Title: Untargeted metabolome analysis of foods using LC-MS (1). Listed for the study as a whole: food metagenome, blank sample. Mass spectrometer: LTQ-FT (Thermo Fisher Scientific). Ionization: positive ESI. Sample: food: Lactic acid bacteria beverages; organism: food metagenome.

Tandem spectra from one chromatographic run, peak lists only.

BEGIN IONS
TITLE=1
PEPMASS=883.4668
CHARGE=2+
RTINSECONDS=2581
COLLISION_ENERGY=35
1522.798 999
1303.787 413
733.963 294
652.481 223
1059.589 222
1523.805 179
707.513 97
1223.714 57
689.465 47
762.185 44
1060.489 42
734.721 39
783.499 39
1304.675 35
865.624 34
463.102 33
END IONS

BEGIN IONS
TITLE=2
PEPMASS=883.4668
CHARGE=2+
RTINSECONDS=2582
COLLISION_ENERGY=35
1522.805 999
1523.813 719
734.170 430
1303.732 421
652.602 302
1059.619 282
1304.820 234
1060.561 170
707.351 104
783.785 86
810.605 72
1223.668 49
725.591 43
463.098 42
1467.973 40
865.999 40
695.609 34
801.728 32
811.282 30
END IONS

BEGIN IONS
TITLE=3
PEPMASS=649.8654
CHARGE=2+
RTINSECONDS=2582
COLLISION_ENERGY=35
584.634 999
575.644 276
535.150 178
585.482 109
570.729 69
632.193 64
732.444 64
1068.583 54
566.773 54
576.432 48
1069.523 46
567.469 45
733.451 32
END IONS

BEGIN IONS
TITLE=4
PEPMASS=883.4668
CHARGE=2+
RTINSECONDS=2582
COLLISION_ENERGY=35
1522.826 999
1523.805 790
734.226 539
1303.682 393
1304.749 335
1059.664 310
1524.929 301
652.695 297
1060.586 198
707.403 151
783.694 86
810.705 79
735.100 78
1305.877 75
1061.615 66
762.060 64
463.181 59
801.806 46
1223.740 45
725.432 44
1466.736 43
695.191 39
1224.641 34
708.411 33
689.491 33
1467.742 31
END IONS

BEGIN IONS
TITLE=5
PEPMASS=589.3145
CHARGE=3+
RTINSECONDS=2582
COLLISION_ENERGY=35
762.124 999
652.642 354
783.671 279
734.255 261
753.238 171
244.173 94
763.079 53
810.631 49
748.288 47
463.112 41
530.412 35
END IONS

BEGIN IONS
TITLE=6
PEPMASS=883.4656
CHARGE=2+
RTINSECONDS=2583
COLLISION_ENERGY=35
1522.830 999
1523.790 685
1303.723 446
734.168 378
652.602 312
1059.694 296
1304.720 200
1060.761 181
707.494 109
810.699 78
725.697 67
762.147 56
1223.591 52
1322.736 48
801.913 47
783.524 42
695.444 38
1505.736 37
1224.670 36
1071.582 33
END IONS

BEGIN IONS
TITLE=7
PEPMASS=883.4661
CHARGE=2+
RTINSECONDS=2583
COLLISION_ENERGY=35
1522.793 999
1303.681 400
734.035 263
1059.585 220
652.456 190
1523.808 110
810.396 86
1060.707 57
707.376 53
783.534 48
463.109 43
1071.629 37
1223.765 36
801.555 36
761.778 35
689.370 34
END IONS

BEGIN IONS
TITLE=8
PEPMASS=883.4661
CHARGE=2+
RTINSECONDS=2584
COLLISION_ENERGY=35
1522.772 999
1523.840 894
734.231 487
1303.666 383
652.683 367
1304.767 307
1059.631 268
1524.949 253
1060.570 247
707.379 121
810.773 104
1305.841 80
783.738 72
1061.676 61
1223.698 59
708.463 57
463.228 56
1505.467 50
1466.801 48
753.163 47
735.103 46
1224.698 43
689.442 41
762.626 35
861.041 32
801.976 31
END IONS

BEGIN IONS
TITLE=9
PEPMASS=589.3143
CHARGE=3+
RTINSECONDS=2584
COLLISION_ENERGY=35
762.161 999
783.699 333
652.661 278
734.214 229
753.189 165
244.217 86
762.987 59
463.169 49
712.415 36
530.588 31
748.401 30
END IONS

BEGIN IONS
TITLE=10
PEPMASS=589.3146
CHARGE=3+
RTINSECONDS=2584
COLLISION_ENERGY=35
762.045 999
783.652 317
734.052 279
652.492 238
752.999 151
244.189 100
810.501 55
712.554 44
747.929 43
463.324 37
530.460 35
END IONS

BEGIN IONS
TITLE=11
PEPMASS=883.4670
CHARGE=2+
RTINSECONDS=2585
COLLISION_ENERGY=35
1522.744 999
1523.833 818
734.161 504
1303.710 436
652.611 354
1304.759 306
1524.919 294
1059.615 282
1060.645 203
707.393 118
810.792 100
735.028 93
1061.672 85
783.720 66
761.845 65
1305.682 61
463.133 50
762.572 45
1223.683 44
708.414 43
1505.838 38
1466.688 36
801.599 34
726.172 32
689.279 32
1467.842 32
725.258 31
1409.713 31
END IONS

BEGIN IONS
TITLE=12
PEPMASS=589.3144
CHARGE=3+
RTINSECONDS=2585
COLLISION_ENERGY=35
762.128 999
783.691 284
652.609 269
734.123 231
753.167 140
244.106 78
810.762 46
748.094 46
463.132 35
END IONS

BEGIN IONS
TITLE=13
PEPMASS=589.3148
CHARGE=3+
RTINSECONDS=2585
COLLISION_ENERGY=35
762.047 999
652.529 304
783.626 298
733.961 179
753.116 169
244.178 96
734.583 56
463.239 46
810.449 45
530.505 42
747.959 36
300.053 35
712.344 32
END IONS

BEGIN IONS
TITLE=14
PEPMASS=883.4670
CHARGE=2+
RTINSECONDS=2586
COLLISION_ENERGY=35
1523.833 999
1524.798 456
734.356 337
1304.760 334
1060.593 265
1522.954 265
652.767 239
1303.789 170
735.122 143
1305.724 136
1059.646 127
1525.816 122
810.925 91
1061.595 82
708.548 72
653.537 66
707.363 64
783.904 63
762.420 45
1224.621 43
1306.603 40
1467.776 40
463.175 39
784.603 39
802.284 33
1323.616 32
1410.877 31
END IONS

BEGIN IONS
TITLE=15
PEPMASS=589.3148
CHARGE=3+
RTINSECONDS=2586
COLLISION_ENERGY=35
761.883 999
762.612 926
652.671 507
734.175 476
784.095 337
783.401 250
753.178 242
244.097 180
735.000 136
748.142 90
753.953 82
463.253 68
522.899 67
810.652 57
653.568 55
530.662 50
811.527 46
300.115 46
200.912 32
712.877 32
END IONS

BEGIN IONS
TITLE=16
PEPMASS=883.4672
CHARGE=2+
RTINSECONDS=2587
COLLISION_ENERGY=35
1523.876 999
734.557 437
1524.851 405
1304.723 378
1060.644 224
1523.003 213
653.079 195
1303.705 147
1305.748 143
1059.581 121
1525.844 107
1061.651 96
810.939 81
784.179 72
652.402 70
707.401 69
708.522 61
802.287 40
735.624 35
530.726 35
1467.782 33
695.467 33
762.306 31
463.194 31
1306.728 31
END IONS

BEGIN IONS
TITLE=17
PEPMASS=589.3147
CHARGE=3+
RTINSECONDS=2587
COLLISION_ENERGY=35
762.107 999
783.557 275
734.103 237
652.551 234
753.117 147
244.195 106
747.924 80
810.485 43
712.408 40
530.426 30
END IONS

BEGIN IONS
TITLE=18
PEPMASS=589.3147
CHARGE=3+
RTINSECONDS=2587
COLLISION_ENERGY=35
761.984 999
762.623 747
783.707 434
652.659 383
734.534 215
753.180 198
733.932 191
244.085 156
810.626 74
530.571 72
463.151 66
784.526 58
653.512 57
753.943 54
748.189 44
300.137 44
705.641 39
522.888 39
712.552 39
201.033 36
680.787 34
END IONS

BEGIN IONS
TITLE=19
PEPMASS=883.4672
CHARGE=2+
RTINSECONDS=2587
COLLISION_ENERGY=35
1525.824 999
1524.822 542
734.830 294
1523.966 273
1306.689 259
1305.811 256
653.261 242
1061.639 236
1526.819 195
735.498 176
1060.665 176
653.998 175
1304.893 163
1062.641 135
784.649 89
811.436 80
736.101 79
812.199 73
763.283 69
708.431 62
1059.644 48
1303.876 47
707.348 46
802.856 44
1469.763 41
1522.963 41
1063.456 39
709.503 37
END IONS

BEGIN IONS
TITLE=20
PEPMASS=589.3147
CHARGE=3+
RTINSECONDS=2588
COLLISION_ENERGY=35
762.209 999
783.746 271
652.719 242
763.102 224
734.651 200
753.265 153
244.195 106
733.937 95
784.560 85
754.040 58
463.208 48
653.594 37
530.620 34
748.180 31
300.165 31
END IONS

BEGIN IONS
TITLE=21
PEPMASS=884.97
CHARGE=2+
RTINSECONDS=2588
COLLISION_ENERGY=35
1523.853 999
1524.882 486
1304.714 313
734.440 306
1060.656 226
652.790 217
1522.894 183
1305.744 152
1059.605 142
1303.695 122
735.142 110
1061.676 79
811.114 77
653.569 66
707.387 63
1526.015 63
783.896 61
708.421 60
1224.669 45
802.052 42
762.306 37
1467.799 36
1506.008 32
END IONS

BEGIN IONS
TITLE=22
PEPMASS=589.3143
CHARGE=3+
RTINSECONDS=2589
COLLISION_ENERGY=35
761.959 999
762.622 873
783.659 500
652.633 438
734.183 404
753.165 264
244.138 162
748.211 92
463.154 83
810.732 82
653.549 75
712.729 63
530.544 59
784.507 59
735.164 57
754.024 55
705.662 47
300.157 39
END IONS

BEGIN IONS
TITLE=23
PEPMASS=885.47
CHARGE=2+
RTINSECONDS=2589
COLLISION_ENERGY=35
1524.859 999
1525.863 693
734.811 378
1305.738 362
1524.004 253
653.637 228
1061.674 196
1304.689 181
1306.692 175
1060.703 175
735.564 160
1526.911 129
811.684 102
1062.680 95
652.817 82
708.450 73
784.881 60
784.165 59
1523.123 58
1468.688 58
707.356 50
1225.747 50
1059.859 48
1208.785 39
1307.740 38
709.386 33
762.885 33
866.794 33
END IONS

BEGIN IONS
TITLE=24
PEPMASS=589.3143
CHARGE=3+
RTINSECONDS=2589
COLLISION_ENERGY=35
762.198 999
783.690 272
763.058 217
753.184 173
652.456 140
734.636 136
733.955 135
653.126 127
244.163 95
784.630 66
748.265 51
754.090 41
463.241 40
522.986 31
END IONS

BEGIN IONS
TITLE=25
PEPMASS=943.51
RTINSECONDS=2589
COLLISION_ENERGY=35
794.508 999
795.484 644
812.414 628
682.383 234
778.393 200
926.456 191
906.986 181
715.485 170
584.379 169
925.429 160
699.493 147
784.423 134
777.491 117
582.372 92
602.334 92
877.740 91
915.909 78
908.066 76
471.458 71
567.498 70
891.408 68
767.516 62
664.951 60
707.451 57
826.369 50
654.292 45
773.455 44
905.017 44
END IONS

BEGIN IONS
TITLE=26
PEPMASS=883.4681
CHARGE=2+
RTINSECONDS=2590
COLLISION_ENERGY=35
1524.862 999
1525.845 465
734.801 373
1523.925 321
1305.776 285
1304.898 244
653.523 228
1061.654 213
1060.625 192
735.603 144
1306.758 122
811.587 115
652.843 104
1526.963 93
784.394 83
1062.570 80
1303.958 72
708.444 71
1059.598 71
707.383 50
867.167 44
709.403 44
1522.920 41
763.135 39
1468.831 37
1225.715 34
END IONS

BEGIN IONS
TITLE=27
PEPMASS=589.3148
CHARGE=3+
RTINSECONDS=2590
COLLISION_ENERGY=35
762.591 999
761.954 574
783.735 368
734.222 296
653.156 187
652.480 172
244.096 120
753.658 114
752.968 96
784.673 83
735.125 61
748.263 60
530.597 54
810.793 53
763.477 52
463.185 51
712.669 38
END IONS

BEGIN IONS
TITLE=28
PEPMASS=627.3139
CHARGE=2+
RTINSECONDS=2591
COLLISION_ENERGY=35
1009.579 999
765.437 507
489.258 234
694.418 151
245.063 147
1010.633 138
560.409 91
553.778 85
END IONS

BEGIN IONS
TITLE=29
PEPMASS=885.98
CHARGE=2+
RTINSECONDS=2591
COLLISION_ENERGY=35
1525.897 999
1526.835 630
1524.988 563
735.369 431
1306.674 349
1061.602 236
653.824 232
1305.727 219
1060.643 144
1062.687 138
1527.909 109
1307.756 109
736.103 107
785.211 103
1304.678 102
709.506 91
811.722 82
1524.030 76
708.550 73
763.768 71
652.991 67
868.197 61
763.107 61
812.713 59
1063.698 56
734.527 55
707.748 52
654.445 51
END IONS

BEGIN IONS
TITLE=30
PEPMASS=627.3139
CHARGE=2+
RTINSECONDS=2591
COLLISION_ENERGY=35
1009.595 999
765.435 634
1010.560 510
489.246 322
766.587 248
694.424 230
245.116 223
560.306 153
554.066 134
695.431 67
490.324 51
879.464 47
561.296 45
521.683 43
618.228 42
597.533 34
END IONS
